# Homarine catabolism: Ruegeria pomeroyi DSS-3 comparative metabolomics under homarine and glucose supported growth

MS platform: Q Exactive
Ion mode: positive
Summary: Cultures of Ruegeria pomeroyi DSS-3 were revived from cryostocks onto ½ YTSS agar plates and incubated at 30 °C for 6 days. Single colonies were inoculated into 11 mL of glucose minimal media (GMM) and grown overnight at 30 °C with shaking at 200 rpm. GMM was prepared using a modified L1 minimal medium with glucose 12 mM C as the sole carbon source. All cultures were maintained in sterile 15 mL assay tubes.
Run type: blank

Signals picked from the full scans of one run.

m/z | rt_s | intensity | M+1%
259.0082 | 814 | 1.5e4 | -
96.9578 | 815 | 3.6e4 | -
157.0419 | 815 | 3.1e4 | -
413.0144 | 815 | 2.9e4 | -
136.9499 | 815 | 2.3e4 | -
165.0304 | 815 | 1.5e4 | -
120.9725 | 816 | 8.8e4 | 16
124.0040 | 816 | 2.7e4 | -
469.0098 | 816 | 2.3e4 | -
368.0535 | 816 | 2.0e4 | -
178.9031 | 816 | 1.8e4 | -
261.9463 | 817 | 2.1e4 | -
447.0276 | 818 | 2.2e4 | -
218.8956 | 818 | 1.9e4 | -
304.9369 | 818 | 1.6e4 | -
432.0463 | 818 | 1.5e4 | -
143.0108 | 818 | 2.1e4 | -
154.1227 | 819 | 1.9e4 | -
217.9698 | 820 | 5.5e4 | -
278.0283 | 820 | 1.8e4 | -
184.0752 | 820 | 1.4e4 | -
141.0004 | 821 | 6.4e4 | -
181.0306 | 821 | 4.1e4 | -
82.0144 | 821 | 3.9e4 | -
239.9517 | 821 | 2.1e4 | -
187.9448 | 821 | 1.5e4 | -
122.0065 | 822 | 1.4e5 | -
195.9744 | 823 | 3.1e4 | -
333.9182 | 823 | 1.6e4 | -
140.0212 | 824 | 3.9e4 | -
166.0710 | 824 | 1.8e4 | -
143.0484 | 825 | 3.5e4 | -
313.0002 | 825 | 1.4e4 | -
100.0248 | 827 | 1.8e4 | -
123.0073 | 829 | 2.4e4 | -
202.9175 | 829 | 2.1e4 | -
160.9014 | 829 | 1.9e4 | -
151.0353 | 830 | 3.7e4 | -
134.9666 | 830 | 1.6e4 | -
60.0582 | 831 | 1.5e5 | -
157.0739 | 832 | 2.1e4 | -
217.0071 | 832 | 1.7e4 | -
222.9112 | 833 | 3.3e4 | -
281.9832 | 833 | 1.6e4 | -
224.9790 | 834 | 1.3e5 | 15
138.0913 | 834 | 5.6e4 | -
180.8944 | 834 | 4.8e4 | -
239.9229 | 834 | 3.6e4 | -
204.9130 | 834 | 2.8e4 | -
379.8995 | 834 | 1.7e4 | -
266.0056 | 834 | 1.5e4 | -
223.9450 | 835 | 8.4e4 | -
240.9572 | 835 | 5.2e4 | -
340.8652 | 835 | 2.4e4 | -
303.9018 | 836 | 3.2e4 | -
284.8697 | 836 | 3.0e4 | -
344.9283 | 836 | 2.1e4 | -
282.9695 | 836 | 2.1e4 | -
325.8837 | 836 | 2.0e4 | -
298.9469 | 836 | 1.9e4 | -
242.9897 | 836 | 1.7e4 | -
192.0618 | 836 | 1.6e4 | -
324.9433 | 836 | 1.5e4 | -
423.8509 | 836 | 1.5e4 | -
262.8879 | 837 | 1.6e5 | -
183.9651 | 837 | 1.1e5 | -
158.9125 | 837 | 5.7e4 | -
338.9240 | 837 | 3.6e4 | -
270.1481 | 837 | 2.5e4 | -
264.8836 | 837 | 1.9e4 | -
319.8785 | 837 | 1.9e4 | -
398.8112 | 837 | 1.7e4 | -
108.0576 | 837 | 1.5e4 | -
278.8618 | 838 | 6.1e4 | -
382.8371 | 838 | 4.2e4 | -
401.8692 | 838 | 4.0e4 | 26
377.8816 | 838 | 2.4e4 | -
240.9059 | 838 | 2.1e4 | -
491.8124 | 838 | 1.8e4 | -
281.9199 | 838 | 1.8e4 | -
144.9344 | 838 | 1.5e4 | -
322.9464 | 839 | 6.4e4 | 19
396.9138 | 839 | 6.0e4 | 24
220.9157 | 839 | 4.8e4 | -
475.8364 | 839 | 3.6e4 | -
417.8461 | 839 | 2.9e4 | -
297.8973 | 839 | 2.4e4 | -
590.8297 | 839 | 2.0e4 | -
257.9324 | 840 | 8.8e4 | -
250.9878 | 840 | 4.6e4 | -
487.9205 | 840 | 2.9e4 | -
486.8582 | 840 | 2.8e4 | -
705.8229 | 840 | 1.8e4 | -
606.8070 | 840 | 1.6e4 | -
492.8759 | 840 | 1.6e4 | -
256.1656 | 840 | 1.6e4 | -
75.0560 | 841 | 1.1e5 | -
470.8810 | 841 | 5.7e4 | 22
372.9262 | 841 | 3.6e4 | -
412.8909 | 841 | 2.8e4 | -
607.8689 | 841 | 1.7e4 | -
215.0809 | 842 | 1.4e5 | -
172.0968 | 842 | 1.6e4 | -
273.9063 | 842 | 1.5e4 | -
543.9029 | 842 | 1.5e4 | -
97.0844 | 842 | 1.5e4 | -
141.0004 | 843 | 6.4e4 | -
700.8690 | 843 | 2.3e4 | -
601.8517 | 843 | 2.1e4 | -
717.9079 | 843 | 2.1e4 | -
602.9139 | 844 | 2.3e4 | -
585.8746 | 844 | 2.3e4 | -
716.8452 | 844 | 1.6e4 | -
95.0496 | 845 | 2.9e4 | -
186.9558 | 845 | 2.0e4 | -
259.0981 | 845 | 1.7e4 | -
106.0529 | 847 | 2.1e4 | -
696.9140 | 847 | 1.6e4 | -
138.0913 | 848 | 6.9e4 | -
256.2271 | 848 | 1.7e4 | -
119.0836 | 849 | 1.5e4 | -
75.0560 | 850 | 1.2e5 | -
177.0451 | 850 | 3.2e4 | -
256.2634 | 851 | 2.9e4 | -
160.0186 | 851 | 1.7e4 | -
153.9571 | 852 | 3.5e4 | -
93.0452 | 852 | 2.4e4 | -
96.0813 | 852 | 2.2e4 | -
84.0643 | 853 | 1.3e5 | -
317.9910 | 853 | 1.0e5 | 14
246.0210 | 853 | 6.7e4 | -
134.0272 | 853 | 5.9e4 | -
112.1124 | 853 | 5.3e4 | -
695.9138 | 853 | 4.8e4 | -
407.9358 | 853 | 4.8e4 | -
364.0135 | 853 | 4.6e4 | -
350.9319 | 853 | 3.9e4 | -
235.9505 | 853 | 3.5e4 | -
294.9749 | 853 | 3.1e4 | -
577.9731 | 853 | 3.1e4 | -
204.9946 | 853 | 3.0e4 | -
651.4987 | 853 | 2.7e4 | -
690.9708 | 853 | 2.6e4 | -
268.9509 | 853 | 2.1e4 | -
254.9728 | 853 | 2.0e4 | -
535.5066 | 853 | 1.8e4 | -
180.1019 | 853 | 1.7e4 | -
365.0106 | 854 | 1.5e5 | -
276.9644 | 854 | 1.1e5 | 17
232.9909 | 854 | 9.6e4 | -
460.9829 | 854 | 7.9e4 | -
179.0097 | 854 | 7.1e4 | -
580.9191 | 854 | 6.4e4 | 19
262.0342 | 854 | 5.7e4 | -
881.4864 | 854 | 4.5e4 | -
880.4883 | 854 | 4.0e4 | -
596.8975 | 854 | 4.0e4 | -
95.0443 | 854 | 2.9e4 | -
236.9853 | 854 | 2.8e4 | -
596.9963 | 854 | 2.7e4 | -
711.9915 | 854 | 2.1e4 | -
484.9609 | 854 | 1.9e4 | -
232.9987 | 854 | 1.8e4 | -
440.9926 | 854 | 1.7e4 | -
126.0915 | 854 | 1.4e4 | -
391.9583 | 855 | 1.5e5 | 18
465.9256 | 855 | 1.4e5 | 21
575.9771 | 855 | 1.2e5 | -
218.9747 | 855 | 8.5e4 | -
482.9651 | 855 | 7.3e4 | -
249.0201 | 855 | 6.8e4 | -
597.9589 | 855 | 6.5e4 | -
481.9034 | 855 | 5.9e4 | -
116.0015 | 855 | 5.7e4 | -
134.0248 | 855 | 4.7e4 | -
345.9891 | 855 | 3.3e4 | -
278.0118 | 855 | 3.0e4 | -
810.9069 | 855 | 2.5e4 | -
697.9104 | 855 | 2.2e4 | -
231.9941 | 855 | 1.8e4 | -
241.9419 | 855 | 1.5e4 | -
310.9525 | 855 | 1.4e4 | -
333.9684 | 856 | 9.0e4 | -
292.9419 | 856 | 8.5e4 | -
367.9708 | 856 | 8.1e4 | -
366.9094 | 856 | 6.6e4 | -
765.4947 | 856 | 4.9e4 | 69
319.9879 | 856 | 3.2e4 | -
139.9790 | 856 | 2.5e4 | -
711.8909 | 856 | 2.1e4 | -
211.0051 | 856 | 1.8e4 | -
152.1069 | 856 | 1.8e4 | -
880.9882 | 856 | 1.4e4 | -
221.0077 | 857 | 7.1e4 | -
203.9981 | 857 | 2.2e4 | -
336.0014 | 857 | 2.0e4 | -
243.2067 | 857 | 1.6e4 | -
198.1279 | 857 | 1.5e4 | -
261.0048 | 858 | 1.5e4 | -
325.9988 | 858 | 1.5e4 | -
